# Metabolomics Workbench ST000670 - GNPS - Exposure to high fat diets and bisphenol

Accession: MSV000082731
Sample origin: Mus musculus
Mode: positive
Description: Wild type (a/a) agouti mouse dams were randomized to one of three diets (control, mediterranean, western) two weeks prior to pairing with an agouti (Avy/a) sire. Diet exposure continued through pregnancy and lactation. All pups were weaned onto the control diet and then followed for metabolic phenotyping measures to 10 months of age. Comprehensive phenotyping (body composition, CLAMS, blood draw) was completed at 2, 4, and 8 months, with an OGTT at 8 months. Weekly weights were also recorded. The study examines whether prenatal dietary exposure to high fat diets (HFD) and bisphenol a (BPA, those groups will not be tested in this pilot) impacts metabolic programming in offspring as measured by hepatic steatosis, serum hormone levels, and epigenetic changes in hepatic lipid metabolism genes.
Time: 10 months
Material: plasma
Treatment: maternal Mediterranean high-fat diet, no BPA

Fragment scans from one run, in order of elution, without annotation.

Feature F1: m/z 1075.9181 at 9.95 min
184.073 (12.3)
621.485 (2.3)
623.501 (9.1)
647.502 (17.7)
671.504 (2.4)
795.673 (1.4)
951.745 (4.1)
968.766 (52.9)
1057.912 (2.5)
1075.911 (100.0)

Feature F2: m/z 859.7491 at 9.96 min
59.062 (10.4)
559.471 (9.4)
561.485 (4.4)
597.485 (1.7)
599.502 (9.9)
601.512 (1.2)
758.568 (2.6)
839.712 (2.8)
856.735 (26.8)
859.748 (100.0)

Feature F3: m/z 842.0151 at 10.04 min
147.119 (16.6)
184.075 (24.9)
203.183 (10.1)
543.437 (20.0)
573.456 (17.0)
575.499 (8.5)
575.518 (21.2)
577.522 (100.0)
824.575 (22.9)
825.696 (22.9)

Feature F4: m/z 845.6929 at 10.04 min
547.472 (54.6)
548.476 (100.0)
549.487 (24.3)
550.491 (41.1)
572.475 (40.7)
573.487 (45.3)
574.491 (96.5)
576.506 (29.7)
600.507 (51.9)
828.714 (58.5)

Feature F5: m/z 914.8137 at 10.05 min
88.113 (14.6)
547.471 (11.9)
549.486 (8.9)
573.486 (15.1)
575.500 (10.2)
597.487 (5.9)
603.533 (19.0)
623.500 (6.8)
894.752 (18.4)
914.808 (100.0)

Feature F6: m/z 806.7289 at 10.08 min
184.072 (20.8)
509.455 (15.8)
533.457 (12.4)
535.470 (16.0)
547.472 (13.6)
549.482 (8.1)
561.491 (11.0)
575.504 (5.8)
577.513 (6.2)
806.724 (100.0)

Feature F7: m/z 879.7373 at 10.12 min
102.128 (2.0)
535.469 (6.5)
559.471 (5.5)
561.486 (6.7)
573.486 (4.4)
575.502 (10.8)
597.487 (2.0)
599.503 (3.4)
832.737 (28.9)
879.741 (100.0)

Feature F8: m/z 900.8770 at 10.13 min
599.500 (15.1)
600.505 (38.9)
601.509 (74.9)
602.513 (100.0)
603.517 (69.7)
879.740 (49.6)
883.754 (97.1)
893.694 (11.8)
893.816 (13.6)
894.749 (16.4)

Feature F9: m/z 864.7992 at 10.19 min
559.471 (11.7)
561.486 (35.0)
563.501 (9.5)
585.485 (7.9)
599.500 (19.6)
601.515 (19.2)
840.816 (8.7)
841.729 (11.9)
858.750 (100.0)
864.787 (26.5)

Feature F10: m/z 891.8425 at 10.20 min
88.113 (57.7)
549.486 (100.0)
575.500 (11.8)
577.517 (10.7)
578.519 (10.2)
597.485 (32.2)
599.501 (21.8)
603.531 (10.6)
853.725 (11.2)
870.752 (52.3)

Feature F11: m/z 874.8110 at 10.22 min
573.487 (15.3)
574.491 (51.9)
575.496 (82.0)
576.504 (100.0)
577.508 (97.6)
600.506 (45.9)
601.511 (64.9)
602.522 (55.2)
603.525 (65.6)
857.747 (63.2)

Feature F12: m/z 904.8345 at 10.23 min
102.129 (8.7)
264.268 (8.2)
577.516 (6.9)
586.591 (9.6)
624.502 (7.0)
648.628 (5.8)
886.858 (6.5)
890.729 (8.5)
890.826 (100.0)
904.825 (89.8)

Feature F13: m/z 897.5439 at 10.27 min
549.487 (47.9)
550.491 (66.6)
575.501 (100.0)
576.507 (83.3)
599.501 (51.5)
600.507 (18.5)
601.517 (27.9)
623.503 (18.9)
624.506 (40.7)
880.746 (46.6)

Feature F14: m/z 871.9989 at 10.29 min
263.237 (4.1)
549.485 (3.5)
573.487 (26.0)
575.502 (100.0)
577.518 (18.1)
599.502 (75.9)
601.518 (22.1)
837.732 (3.9)
855.743 (43.2)
869.969 (2.8)

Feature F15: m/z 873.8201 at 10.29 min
573.487 (22.7)
574.490 (35.7)
575.500 (86.6)
576.503 (100.0)
577.517 (18.6)
578.520 (27.1)
599.501 (64.8)
600.504 (79.6)
602.520 (30.5)
856.743 (73.7)

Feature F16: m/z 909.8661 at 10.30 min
263.237 (3.8)
337.273 (2.8)
575.501 (6.6)
599.501 (62.4)
601.516 (100.0)
603.526 (6.0)
625.515 (3.8)
863.746 (3.0)
881.753 (12.7)
891.838 (2.8)

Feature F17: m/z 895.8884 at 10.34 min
535.472 (14.5)
537.488 (34.5)
549.490 (16.2)
551.504 (17.2)
561.486 (53.2)
563.504 (21.4)
575.502 (45.6)
577.519 (22.8)
623.502 (9.7)
834.754 (100.0)

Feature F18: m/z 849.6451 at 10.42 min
549.487 (48.3)
550.489 (61.3)
551.502 (31.8)
552.505 (43.3)
575.501 (79.1)
576.504 (100.0)
577.516 (51.5)
578.519 (65.0)
604.538 (14.6)
832.747 (9.0)

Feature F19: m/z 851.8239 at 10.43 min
550.490 (38.9)
551.496 (38.4)
552.502 (43.1)
553.510 (16.9)
575.502 (29.9)
576.506 (78.8)
577.512 (84.4)
578.516 (100.0)
579.525 (29.3)
580.529 (24.7)

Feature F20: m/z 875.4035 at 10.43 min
575.499 (100.0)
576.502 (64.8)
577.514 (81.2)
578.518 (50.5)
601.514 (92.1)
602.518 (62.0)
603.532 (36.4)
604.534 (29.2)
857.757 (6.5)
858.759 (26.1)

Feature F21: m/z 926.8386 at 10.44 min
339.289 (16.4)
577.515 (21.8)
603.533 (100.0)
604.538 (79.1)
605.541 (80.5)
625.517 (47.4)
626.521 (36.0)
627.526 (48.5)
909.781 (55.8)
924.799 (15.1)

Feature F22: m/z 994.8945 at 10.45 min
88.113 (17.6)
601.516 (9.0)
627.533 (10.0)
628.536 (5.5)
629.543 (6.0)
677.546 (8.7)
679.565 (6.7)
959.799 (11.6)
974.813 (16.6)
976.825 (100.0)

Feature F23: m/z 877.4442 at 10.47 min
575.504 (14.1)
576.508 (57.4)
577.513 (100.0)
578.519 (86.5)
579.527 (65.5)
580.530 (32.4)
602.524 (47.7)
603.528 (84.5)
604.531 (54.3)
860.770 (16.0)

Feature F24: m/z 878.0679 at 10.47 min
576.508 (44.6)
577.512 (93.7)
578.518 (100.0)
579.526 (66.0)
580.529 (49.0)
602.523 (35.6)
603.527 (81.2)
604.531 (75.4)
605.540 (11.6)
860.770 (20.0)

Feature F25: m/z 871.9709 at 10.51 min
537.488 (42.0)
549.485 (7.8)
551.501 (20.9)
563.502 (96.9)
565.515 (6.4)
575.503 (6.3)
577.518 (51.7)
591.532 (3.5)
599.500 (3.6)
836.768 (100.0)

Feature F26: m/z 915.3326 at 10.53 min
601.514 (3.6)
602.521 (7.2)
603.526 (9.1)
604.536 (5.3)
605.539 (5.9)
610.872 (29.8)
611.879 (32.7)
612.885 (19.3)
613.890 (7.0)
915.333 (100.0)

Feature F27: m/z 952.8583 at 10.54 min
603.532 (37.9)
604.536 (100.0)
605.540 (93.6)
613.891 (46.8)
629.544 (19.1)
652.535 (32.1)
653.542 (61.6)
655.562 (20.9)
918.349 (19.3)
935.795 (62.2)

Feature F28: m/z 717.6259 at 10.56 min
161.132 (4.2)
257.226 (3.4)
297.258 (3.9)
369.352 (25.3)
370.355 (84.6)
371.359 (100.0)
372.362 (35.4)
381.352 (68.7)
702.616 (12.0)
717.629 (78.6)

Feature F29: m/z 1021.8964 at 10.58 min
950.812 (14.2)
955.769 (33.7)
955.851 (46.9)
970.804 (3.8)
970.873 (100.0)
984.774 (8.1)
984.810 (5.6)
984.836 (6.6)
984.894 (58.8)
984.934 (11.6)

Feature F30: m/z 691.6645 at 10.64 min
135.117 (3.4)
147.117 (4.6)
161.132 (5.5)
175.148 (2.9)
233.226 (2.4)
243.211 (3.6)
259.242 (2.3)
369.351 (99.1)
370.354 (100.0)
674.595 (4.8)

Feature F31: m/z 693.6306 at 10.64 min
135.116 (2.7)
147.116 (4.3)
161.132 (5.0)
175.147 (2.5)
243.209 (2.8)
369.351 (47.6)
370.355 (100.0)
371.358 (66.3)
372.362 (26.4)
693.628 (34.5)

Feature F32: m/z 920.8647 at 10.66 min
88.112 (11.2)
239.235 (2.4)
265.251 (4.4)
575.499 (6.7)
577.514 (100.0)
578.521 (3.4)
579.530 (4.2)
603.530 (73.9)
605.541 (2.6)
920.860 (50.9)

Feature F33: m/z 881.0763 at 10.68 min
577.518 (62.8)
578.520 (31.7)
579.524 (79.3)
580.527 (100.0)
581.531 (58.8)
604.536 (13.6)
605.540 (39.7)
606.543 (63.4)
607.546 (44.2)
863.781 (5.1)

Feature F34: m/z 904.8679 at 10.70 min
577.512 (15.0)
602.522 (18.1)
603.531 (51.5)
604.536 (96.0)
605.539 (100.0)
606.554 (23.9)
607.556 (24.6)
630.553 (18.6)
631.557 (24.4)
887.797 (17.6)

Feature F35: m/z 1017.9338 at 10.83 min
369.351 (44.4)
575.505 (4.9)
577.517 (8.8)
589.518 (3.3)
591.533 (23.1)
593.545 (6.8)
603.535 (11.0)
617.549 (16.4)
890.815 (46.9)
1017.934 (100.0)

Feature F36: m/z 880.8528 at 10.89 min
549.484 (2.7)
551.498 (5.6)
577.517 (46.8)
578.521 (52.6)
579.528 (100.0)
580.537 (39.9)
581.540 (41.4)
605.548 (52.2)
606.553 (55.6)
607.557 (72.6)

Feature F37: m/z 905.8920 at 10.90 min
576.505 (31.3)
577.516 (49.7)
578.519 (70.8)
603.533 (37.9)
604.536 (63.0)
605.547 (71.6)
606.549 (100.0)
608.566 (29.5)
631.563 (52.6)
632.566 (89.5)

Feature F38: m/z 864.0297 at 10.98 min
369.352 (13.8)
397.382 (56.6)
563.538 (52.5)
564.542 (100.0)
566.559 (14.5)
589.554 (11.0)
590.559 (25.7)
604.537 (14.0)
744.665 (22.1)
846.798 (13.7)

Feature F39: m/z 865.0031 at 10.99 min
563.537 (48.7)
564.542 (100.0)
565.546 (44.4)
566.558 (14.5)
567.560 (7.4)
589.557 (10.2)
590.561 (25.3)
591.559 (13.5)
604.539 (10.3)
847.808 (11.0)

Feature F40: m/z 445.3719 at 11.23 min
149.023 (13.7)
165.090 (8.3)
215.180 (7.1)
307.297 (8.5)
383.326 (33.1)
383.365 (100.0)
391.283 (8.0)
391.295 (12.3)
417.376 (13.2)
427.358 (12.3)

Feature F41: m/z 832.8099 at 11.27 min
184.073 (2.1)
533.527 (3.3)
535.545 (64.8)
559.545 (49.8)
561.559 (6.0)
591.570 (30.8)
649.516 (2.9)
773.512 (3.0)
815.788 (2.0)
832.811 (100.0)

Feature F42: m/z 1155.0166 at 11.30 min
599.503 (21.9)
601.518 (5.2)
603.536 (5.2)
687.627 (40.6)
855.745 (11.7)
857.760 (7.9)
881.757 (7.4)
967.866 (12.7)
984.894 (100.0)
1155.024 (60.0)

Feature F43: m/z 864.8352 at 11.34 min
184.073 (12.1)
563.538 (4.2)
565.552 (51.6)
577.518 (10.6)
591.570 (50.8)
593.586 (9.5)
619.601 (2.2)
786.598 (100.0)
847.808 (8.4)
864.830 (59.1)

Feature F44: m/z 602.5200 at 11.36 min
88.113 (34.4)
143.016 (17.0)
329.212 (33.4)
478.389 (58.8)
515.377 (10.2)
515.413 (100.0)
532.370 (9.8)
532.411 (10.2)
532.450 (10.2)
602.516 (49.2)

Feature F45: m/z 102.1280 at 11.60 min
53.005 (0.7)
57.073 (1.0)
58.068 (3.1)
60.047 (37.7)
60.083 (24.9)
74.098 (1.3)
102.129 (100.0)

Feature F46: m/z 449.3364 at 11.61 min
59.062 (14.5)
163.113 (3.6)
165.091 (18.2)
177.091 (4.0)
191.108 (3.6)
205.122 (3.2)
219.138 (2.8)
401.341 (3.1)
429.372 (100.0)
449.337 (8.6)

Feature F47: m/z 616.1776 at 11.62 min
102.129 (1.4)
291.220 (1.6)
429.372 (13.1)
449.289 (5.0)
449.343 (9.7)
498.140 (1.8)
557.159 (14.9)
599.440 (2.1)
614.209 (1.5)
616.175 (100.0)

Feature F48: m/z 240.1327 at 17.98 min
84.082 (3.4)
85.041 (22.7)
127.086 (69.3)
149.023 (3.1)
156.075 (2.0)
198.087 (11.5)
198.122 (5.6)
198.989 (3.2)
223.115 (2.6)
240.134 (100.0)

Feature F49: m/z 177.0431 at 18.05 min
56.965 (36.9)
71.952 (22.2)
98.976 (100.0)
116.988 (27.6)
118.089 (19.4)
119.090 (12.0)
134.970 (12.8)
134.995 (62.4)
149.026 (23.5)
177.043 (20.2)

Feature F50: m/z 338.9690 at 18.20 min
98.976 (7.7)
177.006 (16.2)
195.017 (36.6)
208.963 (7.2)
237.028 (28.1)
250.975 (7.1)
256.967 (9.5)
274.974 (38.1)
292.985 (100.0)
338.967 (42.1)
